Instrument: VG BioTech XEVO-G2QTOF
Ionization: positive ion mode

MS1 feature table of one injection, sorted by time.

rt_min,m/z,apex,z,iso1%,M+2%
2.45,425.166,5.4e2,-,-,-
2.45,251.098,7.0e2,-,-,-
2.46,605.239,8.2e2,1,31,-
2.46,203.140,8.1e2,-,-,-
2.46,155.034,6.2e2,-,-,-
2.46,283.167,4.8e2,-,-,-
2.46,128.953,4.4e2,-,-,-
2.47,235.117,8.0e2,-,-,-
2.47,427.149,4.9e2,-,-,-
2.47,633.220,4.5e2,1,54,-
2.47,601.207,7.5e2,-,-,-
2.47,315.118,5.2e2,-,-,-
2.48,281.150,7.7e2,-,-,-
2.48,278.607,3.8e2,-,-,-
2.48,488.174,4.5e2,-,-,-
2.49,263.102,6.7e2,-,-,-
2.49,398.180,6.5e2,-,-,-
2.49,315.119,6.0e2,-,-,-
2.49,115.088,5.6e2,-,-,-
2.49,190.051,5.2e2,-,-,-
2.49,402.666,4.8e2,1,29,-
2.49,635.242,4.4e2,-,-,-
2.49,425.177,4.0e2,-,-,-
2.49,233.099,7.9e2,-,-,-
2.50,268.779,4.2e2,-,-,-
2.50,424.671,4.5e2,-,-,-
2.50,277.599,7.2e2,-,-,-
2.50,218.118,6.3e2,-,-,-
2.51,147.043,6.2e2,-,-,-
2.51,264.130,5.4e2,-,-,-
2.51,663.237,3.9e2,-,-,-
2.51,422.197,7.5e2,-,-,-
2.51,247.107,5.6e2,-,-,-
2.51,646.245,4.5e2,-,-,-
2.52,601.218,4.6e2,-,-,-
2.52,426.159,4.3e2,-,-,-
2.52,633.229,6.1e2,-,-,-
2.52,218.115,4.7e2,-,-,-
2.52,128.951,4.2e2,-,-,-
2.52,647.237,4.3e2,-,-,-
2.52,603.218,5.0e2,-,-,-
2.53,402.661,4.8e2,-,-,-
2.53,234.113,8.4e2,-,-,-
2.53,180.105,7.6e2,-,-,-
2.53,158.003,5.9e2,-,-,-
2.53,635.243,4.4e2,-,-,-
2.53,484.199,4.2e2,-,-,-
2.54,130.964,6.8e2,-,-,-
2.54,425.157,6.5e2,-,-,-
2.54,434.174,4.4e2,-,-,-
2.54,425.163,9.9e2,-,-,-
2.54,281.152,4.8e2,-,-,-
2.54,232.155,7.2e2,-,-,-
2.54,631.220,4.3e2,-,-,-
2.54,425.666,5.1e2,-,-,-
2.54,603.223,5.3e2,-,-,-
2.54,263.133,3.9e2,-,-,-
2.55,601.195,5.7e2,-,-,-
2.55,128.950,4.4e2,-,-,-
2.55,236.144,3.8e2,-,-,-
2.55,617.199,4.2e2,-,-,-
2.55,954.331,4.2e2,-,-,-
2.55,253.143,3.8e2,-,-,-
2.55,232.153,5.9e2,-,-,-
2.56,121.065,6.4e2,-,-,-
2.56,309.182,6.1e2,-,-,-
2.56,241.109,4.0e2,-,-,-
2.56,155.073,4.2e2,-,-,-
2.56,280.140,4.2e2,-,-,-
2.56,592.292,3.8e2,-,-,-
2.56,434.165,4.5e2,-,-,-
2.56,309.177,4.7e2,-,-,-
2.57,601.198,5.6e2,-,-,-
2.57,342.215,4.0e2,-,-,-
2.57,432.159,3.8e2,-,-,-
2.57,436.229,3.8e2,-,-,-
2.57,984.363,5.1e2,-,-,-
2.57,250.634,4.9e2,-,-,-
2.57,646.249,4.7e2,-,-,-
2.57,199.060,8.2e2,-,-,-
2.57,436.216,7.2e2,-,-,-
2.57,153.054,5.7e2,-,-,-
2.57,138.090,3.8e2,-,-,-
2.58,155.069,4.5e2,-,-,-
2.58,380.111,4.3e2,-,-,-
2.58,497.241,8.2e2,-,-,-
2.58,434.162,4.2e2,-,-,-
2.58,177.054,5.4e2,-,-,-
2.58,195.065,4.4e2,-,-,-
2.58,335.112,9.8e2,1,26,17
2.58,663.245,5.7e2,-,-,-
2.58,635.243,4.8e2,-,-,-
2.58,605.236,4.3e2,-,-,-
2.58,984.336,4.0e2,1,44,-
2.59,426.167,8.3e2,-,-,-
2.59,425.667,4.9e2,-,-,-
2.59,633.230,9.4e2,1,39,-
2.59,297.145,8.0e2,-,-,-
2.59,436.216,4.1e2,-,-,-
2.60,635.251,5.3e2,-,-,-
2.60,130.966,4.9e2,-,-,-
2.60,267.169,4.0e2,-,-,-
2.60,384.159,3.8e2,-,-,-
2.60,426.171,7.7e2,-,-,-
2.60,158.003,5.4e2,-,-,-
2.60,602.215,4.8e2,-,-,-
2.60,603.231,9.9e2,-,-,-
2.60,232.094,5.5e2,-,-,-
2.60,792.299,5.5e2,-,-,-
2.61,601.205,8.7e2,-,-,-
2.61,297.147,5.2e2,-,-,-
2.61,146.117,4.5e2,-,-,-
2.61,424.673,4.8e2,-,-,-
2.63,792.286,4.8e2,-,-,-
2.63,177.058,4.0e2,-,-,-
2.63,472.180,5.4e2,-,-,-
2.63,208.060,5.3e2,-,-,-
2.63,499.260,4.9e2,-,-,-
2.63,155.033,4.0e2,-,-,-
2.64,422.193,1.2e3,-,-,-
2.64,604.224,6.9e2,-,-,-
2.64,264.125,4.6e2,-,-,-
2.64,115.076,4.3e2,-,-,-
2.64,434.675,3.8e2,-,-,-
2.64,241.111,6.0e2,-,-,-
2.64,604.235,4.9e2,-,-,-
2.64,440.169,4.1e2,-,-,-
2.65,434.168,6.0e2,-,-,-
2.65,635.233,4.6e2,-,-,-
2.65,232.098,4.0e2,-,-,-
2.65,424.670,4.4e2,-,-,-
2.65,115.085,3.8e2,-,-,-
2.65,603.210,1.1e3,-,-,-
2.65,262.107,5.1e2,-,-,-
2.65,137.059,6.9e2,-,-,-
2.65,425.177,4.5e2,-,-,-
2.66,617.215,4.3e2,-,-,-
2.66,663.245,5.1e2,-,-,-
2.66,434.172,6.7e2,-,-,-
2.66,633.240,5.4e2,-,-,-
2.67,425.664,4.7e2,-,-,-
2.67,633.212,4.6e2,-,-,-
2.67,163.039,7.4e2,-,-,-
2.68,663.237,4.5e2,-,-,-
2.68,633.226,6.4e2,1,48,-
2.68,242.119,4.0e2,-,-,-
2.68,128.950,3.9e2,-,-,-
2.68,247.111,7.4e2,-,-,-
2.68,604.228,6.4e2,-,-,-
2.68,312.161,6.1e2,-,-,-
2.69,425.166,6.1e2,-,-,-
2.69,115.086,5.2e2,-,-,-
2.69,529.304,1.1e3,-,-,-
2.69,263.139,4.1e2,-,-,-
2.69,617.219,4.1e2,-,-,-
2.70,241.112,4.3e2,-,-,-
2.70,110.019,4.0e2,-,-,-
2.71,252.141,6.2e2,-,-,-
2.71,182.986,5.2e2,-,-,-
2.71,313.139,9.4e2,-,-,-
2.71,297.144,6.2e2,-,-,-
2.71,232.094,4.1e2,-,-,-
2.71,283.155,1.0e3,-,-,-
2.71,633.228,8.3e2,-,-,-
2.71,236.146,4.2e2,-,-,-
2.72,241.111,7.4e2,-,-,-
2.72,296.135,5.3e2,-,-,-
2.72,426.170,7.0e2,-,-,-
2.72,289.113,6.4e2,-,-,-
2.72,264.121,5.4e2,-,-,-
2.72,141.958,3.9e2,-,-,-
2.72,601.201,3.8e2,2,39,-
2.72,295.130,7.9e2,-,-,-
2.72,604.222,6.6e2,-,-,-
2.72,663.239,5.2e2,-,-,-
2.73,267.165,4.9e2,-,-,-
2.73,247.112,6.4e2,-,-,-
2.73,110.019,4.3e2,-,-,-
2.73,232.099,3.9e2,-,-,-
2.73,424.155,5.0e2,-,-,-
2.74,663.226,5.7e2,-,-,-
2.74,560.244,4.6e2,-,-,-
2.74,497.241,6.0e2,-,-,-
2.74,132.044,5.2e2,-,-,-
2.74,424.665,4.4e2,-,-,-
2.74,308.179,3.8e2,-,-,-
2.74,252.143,4.3e2,-,-,-
2.74,346.136,4.2e2,-,-,-
2.75,663.249,5.4e2,-,-,-
2.75,441.175,4.0e2,-,-,-
2.75,241.112,6.9e2,-,-,-
2.75,158.003,6.3e2,-,-,-
2.76,663.238,8.6e2,-,-,-
2.76,581.237,9.9e2,1,29,-
2.76,419.183,4.7e2,-,-,-
2.76,426.159,4.0e2,-,-,-
2.76,289.114,7.6e2,-,-,-
2.76,434.172,5.3e2,-,-,-
2.76,425.163,8.0e2,-,-,-
2.76,346.133,5.5e2,-,-,-
